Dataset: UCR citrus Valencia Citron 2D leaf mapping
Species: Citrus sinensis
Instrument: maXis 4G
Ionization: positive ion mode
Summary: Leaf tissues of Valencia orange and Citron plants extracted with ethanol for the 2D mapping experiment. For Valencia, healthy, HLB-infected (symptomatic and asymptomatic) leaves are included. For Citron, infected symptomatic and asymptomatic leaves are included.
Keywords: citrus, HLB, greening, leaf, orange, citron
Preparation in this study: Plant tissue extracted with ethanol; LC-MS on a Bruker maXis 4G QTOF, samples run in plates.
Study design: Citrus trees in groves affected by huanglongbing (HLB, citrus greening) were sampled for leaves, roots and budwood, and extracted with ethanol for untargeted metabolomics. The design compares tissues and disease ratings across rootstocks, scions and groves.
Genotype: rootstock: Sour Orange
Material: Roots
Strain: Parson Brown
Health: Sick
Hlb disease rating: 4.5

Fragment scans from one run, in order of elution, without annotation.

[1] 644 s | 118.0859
{"msms": [[94.9402,0.10],[115.9656,0.05],[118.0851,1.00]]}

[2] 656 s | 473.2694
{"msms": [[189.0025,0.06],[203.0355,0.17],[215.0309,0.09],[216.0387,0.06],[257.0829,0.35],[259.0963,0.21],[271.0925,0.21],[273.0989,0.06],[283.0989,0.06],[313.1430,1.00],[314.1479,0.39],[315.1559,0.08],[373.1639,0.07],[407.9230,0.08],[417.2186,0.13],[418.2112,0.08],[422.0287,0.06],[473.2715,0.40]]}

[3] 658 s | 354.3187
{"msms": [[105.0341,0.12],[112.9984,0.14],[125.0992,0.17],[127.0722,0.12],[198.8811,0.12],[226.9510,0.16],[235.2374,0.13],[253.2845,0.13],[259.0937,0.13],[292.8877,0.15],[310.8452,0.15],[331.0426,0.14],[331.3077,0.75],[342.2335,0.17],[349.3258,0.14],[349.9506,0.14],[350.3172,0.16],[354.3218,1.00]]}

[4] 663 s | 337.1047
{"msms": [[174.9889,0.06],[210.0611,0.05],[213.1038,0.07],[229.0873,0.05],[235.1327,0.06],[240.1146,0.10],[241.0690,0.06],[243.0458,0.07],[249.1827,0.05],[265.1098,0.07],[267.2755,0.07],[268.9660,0.05],[270.8613,0.06],[290.8949,0.05],[304.0556,0.05],[312.8649,0.06],[323.2753,0.07],[337.1031,1.00]]}

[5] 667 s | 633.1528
{"msms": [[161.1347,0.04],[223.0640,0.02],[226.0449,0.02],[227.0421,0.04],[234.1226,0.02],[282.0556,0.03],[301.0613,0.07],[338.0827,0.02],[355.0687,0.03],[356.0734,0.02],[357.0735,0.03],[358.0647,0.02],[361.0116,0.02],[371.1044,0.05],[372.0964,0.04],[373.1026,0.02],[403.1828,0.02],[633.1516,1.00]]}

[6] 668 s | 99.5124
{"msms": [[88.0049,1.00],[97.0096,0.21],[97.9963,0.30]]}

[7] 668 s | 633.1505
{"msms": [[223.0621,0.04],[225.0563,0.03],[226.0628,0.01],[284.0330,0.01],[285.0062,0.01],[299.0554,0.02],[299.0880,0.01],[300.0652,0.02],[338.1061,0.01],[355.0691,0.02],[356.0724,0.02],[357.0696,0.03],[358.0692,0.02],[371.0984,0.03],[373.1021,0.07],[374.0982,0.03],[447.1160,0.02],[633.1506,1.00]]}

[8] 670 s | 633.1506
{"msms": [[216.1192,0.05],[225.0431,0.07],[252.1826,0.05],[269.1617,0.05],[305.1951,0.05],[310.0573,0.06],[310.1090,0.10],[335.1778,0.08],[336.9045,0.05],[355.0784,0.05],[371.1043,0.12],[372.1080,0.07],[373.0965,0.11],[426.7173,0.05],[455.0335,0.05],[589.2649,0.05],[631.4345,0.08],[633.1489,1.00]]}

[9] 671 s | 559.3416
{"msms": [[161.1207,0.05],[246.1160,0.06],[265.0831,0.08],[269.0815,0.06],[269.1159,0.05],[270.1305,0.06],[281.0161,0.05],[313.1290,0.06],[325.1448,0.13],[339.1599,0.12],[353.1942,0.06],[353.2235,0.06],[381.1568,0.09],[381.2083,1.00],[382.2083,0.38],[383.2070,0.06],[541.3395,0.05],[559.3400,0.11]]}

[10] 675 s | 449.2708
{"msms": [[219.1149,0.04],[237.0968,0.03],[241.0878,0.04],[271.0911,0.03],[285.1497,0.03],[297.1214,0.03],[313.1359,0.03],[325.1458,0.07],[326.1460,0.04],[339.1605,0.05],[353.2169,0.04],[380.1973,0.03],[381.2078,1.00],[382.2104,0.16],[449.2706,0.39]]}

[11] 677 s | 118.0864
{"msms": [[76.9310,0.05],[94.9464,0.10],[104.9392,0.12],[112.9505,0.03],[114.9509,0.07],[118.0851,1.00]]}

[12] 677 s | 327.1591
{"msms": [[118.9735,0.17],[174.0711,0.12],[211.0803,0.13],[217.0788,0.14],[217.8852,0.16],[233.9025,0.17],[235.8928,0.12],[236.0775,0.15],[239.1201,0.13],[241.0480,0.23],[243.8776,0.17],[261.8968,0.27],[271.0972,0.26],[279.9067,0.34],[285.2656,0.14],[286.8238,0.13],[325.1787,0.13],[327.1557,1.00]]}

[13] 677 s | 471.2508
{"msms": [[141.1591,0.11],[180.1403,0.12],[183.0752,0.12],[243.1039,0.14],[243.8413,0.11],[272.8762,0.10],[310.1055,0.10],[313.1369,0.10],[314.7633,0.11],[320.0303,0.11],[336.9931,0.11],[338.8663,0.10],[387.1580,0.19],[402.1866,0.58],[403.1923,0.42],[404.1945,0.15],[457.7214,0.10],[471.2464,1.00]]}

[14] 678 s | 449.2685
{"msms": [[199.0754,0.08],[254.0696,0.08],[283.1317,0.15],[286.1661,0.09],[313.1422,0.11],[321.2226,0.08],[325.1373,0.26],[342.1047,0.08],[365.1571,0.09],[374.8851,0.08],[381.2070,1.00],[382.2088,0.12],[382.8350,0.11],[387.8047,0.07],[403.1146,0.09],[425.0544,0.07],[447.2924,0.12],[449.2672,0.14]]}

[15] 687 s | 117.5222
{"msms": [[85.0052,1.00]]}

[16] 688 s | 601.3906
{"msms": [[259.0850,0.04],[285.1120,0.04],[313.1393,0.04],[313.1657,0.06],[325.1445,0.14],[327.1593,0.03],[339.1534,0.04],[340.1576,0.04],[381.2062,1.00],[382.2062,0.29],[601.3868,0.50]]}

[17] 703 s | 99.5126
{"msms": [[88.0050,0.44],[97.0091,1.00],[99.5115,0.89]]}

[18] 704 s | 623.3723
{"msms": [[233.1911,0.06],[365.9726,0.03],[403.1208,0.05],[403.1892,0.99],[404.1873,0.31],[405.1923,0.07],[623.3712,1.00]]}

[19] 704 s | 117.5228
{"msms": [[94.9292,0.83],[94.9467,1.00]]}

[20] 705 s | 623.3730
{"msms": [[80.9471,0.05],[185.9525,0.05],[219.1138,0.04],[219.1397,0.04],[248.8426,0.04],[254.9199,0.05],[328.1876,0.05],[391.4395,0.04],[403.1495,0.12],[403.1903,0.94],[404.1935,0.09],[424.2202,0.05],[495.2496,0.05],[558.6667,0.04],[576.5892,0.05],[595.9886,0.06],[607.3347,0.05],[623.3719,1.00]]}

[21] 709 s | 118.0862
{"msms": [[112.9533,0.05],[118.0860,1.00]]}

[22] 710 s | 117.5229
{"msms": [[76.9343,0.35],[92.9455,0.35],[94.9402,1.00]]}

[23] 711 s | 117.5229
{"msms": [[75.9262,0.95],[104.9387,1.00]]}

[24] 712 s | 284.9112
{"msms": [[85.1014,0.12],[95.0777,0.14],[124.1152,0.12],[192.1353,0.13],[192.8717,0.11],[210.8835,0.19],[235.8934,0.15],[240.8708,0.12],[243.1395,0.14],[251.9062,0.19],[260.9565,0.19],[261.8937,1.00],[262.8752,0.12],[263.8960,0.17],[277.9126,0.12],[279.9096,0.15],[282.9015,0.12],[283.2629,0.11]]}

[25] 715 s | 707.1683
{"msms": [[225.0428,0.05],[229.0401,0.03],[240.0770,0.03],[285.0238,0.03],[287.0172,0.03],[299.0706,0.07],[301.0632,0.05],[359.0292,0.03],[360.0363,0.05],[365.1773,0.05],[372.1030,0.04],[374.1182,0.04],[447.1216,0.03],[449.1067,0.03],[577.5202,0.04],[578.5239,0.05],[653.1315,0.03],[707.1694,1.00]]}

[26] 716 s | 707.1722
{"msms": [[109.1064,0.03],[187.0421,0.04],[190.8996,0.04],[227.0386,0.04],[285.0122,0.05],[301.0358,0.04],[360.9868,0.03],[365.1747,0.04],[373.0884,0.05],[431.1006,0.04],[462.3674,0.04],[463.2841,0.04],[565.4772,0.05],[578.5281,0.07],[588.5500,0.04],[629.2142,0.04],[640.7127,0.04],[707.1709,1.00]]}

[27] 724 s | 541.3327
{"msms": [[161.1312,0.23],[203.0337,0.10],[255.1093,0.06],[257.0827,0.38],[259.0975,0.07],[271.1019,0.09],[277.0976,0.07],[283.2883,0.06],[297.1187,0.20],[299.3059,0.06],[312.1347,0.07],[313.1429,1.00],[313.1913,0.06],[314.1485,0.32],[381.2047,0.19],[384.1801,0.06],[475.3044,0.07],[541.3293,0.56]]}

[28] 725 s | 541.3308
{"msms": [[161.1329,0.21],[178.8270,0.05],[227.1074,0.06],[229.0842,0.06],[257.0815,0.20],[259.0933,0.08],[269.0810,0.07],[271.1002,0.06],[285.1496,0.07],[297.1121,0.06],[313.0785,0.07],[313.1440,1.00],[314.1476,0.15],[381.2074,0.54],[382.2109,0.06],[539.2900,0.06],[539.4714,0.09],[541.3347,0.39]]}

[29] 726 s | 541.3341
{"msms": [[161.1352,0.13],[179.1795,0.06],[217.0424,0.06],[227.0713,0.06],[240.8865,0.10],[257.0798,0.16],[283.2720,0.06],[313.1472,1.00],[314.1459,0.11],[381.2060,0.31],[382.2131,0.11],[396.0886,0.07],[432.9932,0.08],[473.9716,0.06],[484.2698,0.06],[509.2663,0.10],[511.3083,0.07],[541.3290,0.27]]}

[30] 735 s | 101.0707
{"msms": [[98.0077,0.20],[101.0699,1.00]]}
